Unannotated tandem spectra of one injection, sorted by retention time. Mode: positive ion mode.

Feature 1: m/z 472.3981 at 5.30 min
strong (>30%): 216.1592 282.2787 300.2890 472.3992
medium (5-30%): 109.1015 198.1487 264.2669 270.2787 454.3892
weak (<5%): 107.0857 111.1172 125.0960 252.2679 436.3769

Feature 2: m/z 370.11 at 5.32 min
strong (>30%): 105.0338 163.0751
medium (5-30%): 235.0047 253.0153 357.0411
weak (<5%): 106.0371 130.9790 164.0785 182.9737 278.2196 317.0090

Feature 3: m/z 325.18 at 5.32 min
strong (>30%): 138.9790 156.9895
medium (5-30%): 109.1016 213.0520
weak (<5%): 105.0339 107.0859 110.9845 121.1012 123.1167 135.1167 149.1323 223.0761 289.2512 307.2260 307.2622

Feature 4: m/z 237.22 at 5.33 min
strong (>30%): 107.0858 109.1014 121.1013 123.1169 135.1167 149.1324 163.1480 219.2104 237.2208
medium (5-30%): 111.0805 111.1170 113.0962 125.0961 137.1324 139.1113 151.1478 177.1636
weak (<5%): 109.0648 119.0854 127.1119 131.0853 153.1268 164.0949 167.1425 191.1788 219.1394 219.1758

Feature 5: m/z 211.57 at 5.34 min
strong (>30%): 105.0338 197.0119
medium (5-30%): 179.0013
weak (<5%): 106.0371 149.0597 160.9905

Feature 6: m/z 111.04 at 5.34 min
strong (>30%): 111.0442 111.0805
medium (5-30%): 111.0919

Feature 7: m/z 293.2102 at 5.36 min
strong (>30%): 247.2051 275.2001 293.2089
medium (5-30%): 105.0701 107.0494 107.0858 109.1013 119.0855 121.1012 123.0805 123.1166 125.0597 131.0854 133.1010 135.0803 135.1169 141.1272 145.1010 147.1164 149.0958 151.1115 153.0545 159.1166 161.0960 163.1114 177.1271 193.1583 257.1894

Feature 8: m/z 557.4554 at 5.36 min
strong (>30%): 557.4552
medium (5-30%): 105.0701 109.1014 119.0856 123.1169 131.0856 133.1010 137.1322 145.1009 147.1167 149.1322 159.1167 161.1323 173.1322 175.1479 187.1481 189.1632 197.1319 201.1634 317.2468 387.3256 401.3401 415.3570 487.3773 521.4347 539.4454
weak (<5%): 199.1478 303.2301

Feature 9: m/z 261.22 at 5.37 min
strong (>30%): 243.2102 261.2208
medium (5-30%): 105.0700 107.0857 109.1013 117.0696 119.0855 121.1012 131.0855 133.1011 135.1166 145.1011 147.1165 149.0235 149.1324 159.1166 161.1324 163.1478 173.1322 175.1480 177.1636 187.1481 201.1636 217.1950 238.1398
weak (<5%): 109.0649 123.1169 215.1788

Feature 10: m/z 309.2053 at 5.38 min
strong (>30%): 245.1895 291.1949
medium (5-30%): 109.1014 125.0596 147.0803 151.1114 179.1063 193.1220 263.2000 273.1847 309.2058
weak (<5%): 105.0697 107.0858 109.0284 119.0855 121.1011 123.0808 127.1117 133.1011 143.0699 145.1011 147.1168 161.0961 165.1273 167.0881 175.1111 179.1422 207.1374

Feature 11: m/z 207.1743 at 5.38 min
strong (>30%): 107.0858
medium (5-30%): 105.0701 133.1011 189.1634 207.1740
weak (<5%): 109.1014 119.0857

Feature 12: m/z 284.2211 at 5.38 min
strong (>30%): 107.0857 207.1740
medium (5-30%): 105.0701 133.1010 189.1635 235.1687

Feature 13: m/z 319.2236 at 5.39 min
strong (>30%): 319.2229
medium (5-30%): 255.1253 273.1356 301.2132
weak (<5%): 220.2122 301.1812

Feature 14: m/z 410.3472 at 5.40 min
strong (>30%): 133.0858
medium (5-30%): 151.0963 177.1118 195.1222 239.1483 387.1502 405.1626
weak (<5%): 109.1016 111.1172 126.0545 357.2413

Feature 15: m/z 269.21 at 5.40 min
strong (>30%): 107.0858 109.1014 121.1012 135.1167 205.1948
medium (5-30%): 111.0442 111.0806 119.0858 123.1168 131.0856 133.1012 135.0808 137.1324 145.1010 147.1163 149.0961 149.1323 155.1429 157.0129 159.1165 163.1479 173.1316 215.1790 223.2054 233.1898 251.2004
weak (<5%): 117.0699 161.1324

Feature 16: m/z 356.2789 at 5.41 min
strong (>30%): 107.0857 121.1012 135.1165 139.1116 167.1064 321.2414
medium (5-30%): 105.0700 109.1014 119.0855 123.1168 125.0962 131.0853 133.1012 137.1324 145.1009 147.1162 149.0959 149.1325 153.1271 161.1325 163.1479 165.1270 173.1318 191.1436 237.1475 243.2111 261.2206 303.2306

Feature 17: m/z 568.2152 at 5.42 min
strong (>30%): 149.0595
medium (5-30%): 105.0337 193.0857

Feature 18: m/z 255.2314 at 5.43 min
strong (>30%): 107.0858 109.1014 111.0806 121.1013 123.1168 125.0963 135.1166 139.1118 149.1324 153.1272 163.1478 219.2099
medium (5-30%): 105.0338 111.1171 125.1323 137.1324 141.1274 159.1168 167.1428 173.1323 177.1633 181.1585 195.1376 199.1117 237.2201
weak (<5%): 101.0600 111.0439 113.0956

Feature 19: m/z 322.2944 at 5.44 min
strong (>30%): 133.0857 151.0963
medium (5-30%): 201.0049 245.2267 263.2354
weak (<5%): 107.0705 109.1013 111.1178 113.1326 149.1320 175.1482 219.0150 219.8210 262.2527 299.0617

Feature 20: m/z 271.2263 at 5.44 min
strong (>30%): 107.0859 109.1014 111.1169 113.0962 119.0856 121.1013 123.1168 127.1117 133.1010 147.1162 217.1951
medium (5-30%): 101.0598 105.0702 125.0956 127.0743 135.1168 137.0955 137.1324 151.1114 151.1478 153.1271 161.1323 165.1269 175.1471 207.2102 225.2213 235.2047 271.2283

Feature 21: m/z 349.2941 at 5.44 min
strong (>30%): 133.0857
medium (5-30%): 105.0333 107.0705 109.1016 151.0966 177.1113 195.1225
weak (<5%): 105.0697 113.1336 119.0864 121.1009 159.1183 161.1333 163.0747 177.1253 331.2640 337.9346

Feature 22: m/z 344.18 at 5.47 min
strong (>30%): 105.0337 106.0370 163.0751 164.0786

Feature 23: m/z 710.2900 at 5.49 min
strong (>30%): 365.1353 366.1387 367.1412 368.1436
medium (5-30%): 105.0337 163.0751
weak (<5%): 106.0371 164.0784 243.0987 244.1020

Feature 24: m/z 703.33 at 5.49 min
strong (>30%): 163.0751 164.0785
medium (5-30%): 105.0337 106.0370
weak (<5%): 261.0232 301.0541 319.0646

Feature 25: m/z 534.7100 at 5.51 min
strong (>30%): 105.0337 163.0751 503.1370 504.1400 505.1419
medium (5-30%): 106.0370 164.0785 197.0115 381.1004 382.1037 383.1051 399.1104 400.1148 401.1154 506.1415 507.1309
weak (<5%): 165.0809 198.0152 215.0224 240.0904 295.0847 301.0394 301.1082 302.1107 319.0478 372.3110 385.0945 522.1517

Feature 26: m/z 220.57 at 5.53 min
strong (>30%): 105.0337
medium (5-30%): 163.0751 179.0013 197.0118 215.0221

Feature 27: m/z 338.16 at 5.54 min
strong (>30%): 105.0338 163.0751
medium (5-30%): 197.0118 215.0231 255.0897 281.1055 295.0850 299.1162 333.1728
weak (<5%): 106.0370 109.1012 157.0513 179.0016 199.0641 209.0651 217.0746 243.0903 269.1055 273.1008 277.0741 313.0977

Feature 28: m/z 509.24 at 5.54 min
strong (>30%): 105.0337 163.0751 381.1002 503.1367
medium (5-30%): 197.0118 301.0379 301.1082 319.0484 399.1108 504.1409
weak (<5%): 106.0372 164.0787 179.0008 209.0644 215.0226 240.0904 261.0771 295.0842 382.1024

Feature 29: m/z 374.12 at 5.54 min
strong (>30%): 105.0338 163.0751 333.1729 351.1836
medium (5-30%): 261.0234 275.0377 301.0555 319.0655 369.1939
weak (<5%): 106.0369 109.1015

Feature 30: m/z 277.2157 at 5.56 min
strong (>30%): 105.0701 107.0857 109.1014 119.0856 133.1011 147.1166 151.1116 161.1320 165.1271 277.2155
medium (5-30%): 109.0649 117.0698 121.1012 123.1168 125.0960 131.0854 135.0804 135.1167 149.1323 157.1010 163.1477 171.1168 175.1482 179.1427 185.1323 231.2100 249.2215 259.2039

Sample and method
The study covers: Homo sapiens, Felis catus
Acquired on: qExactive
Preparation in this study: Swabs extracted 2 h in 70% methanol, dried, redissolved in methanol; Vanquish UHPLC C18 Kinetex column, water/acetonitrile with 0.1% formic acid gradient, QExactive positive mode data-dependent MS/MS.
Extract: 70% methanol swab extract
Method: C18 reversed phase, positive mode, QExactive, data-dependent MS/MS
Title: Fermentation Festival Samples GNPS
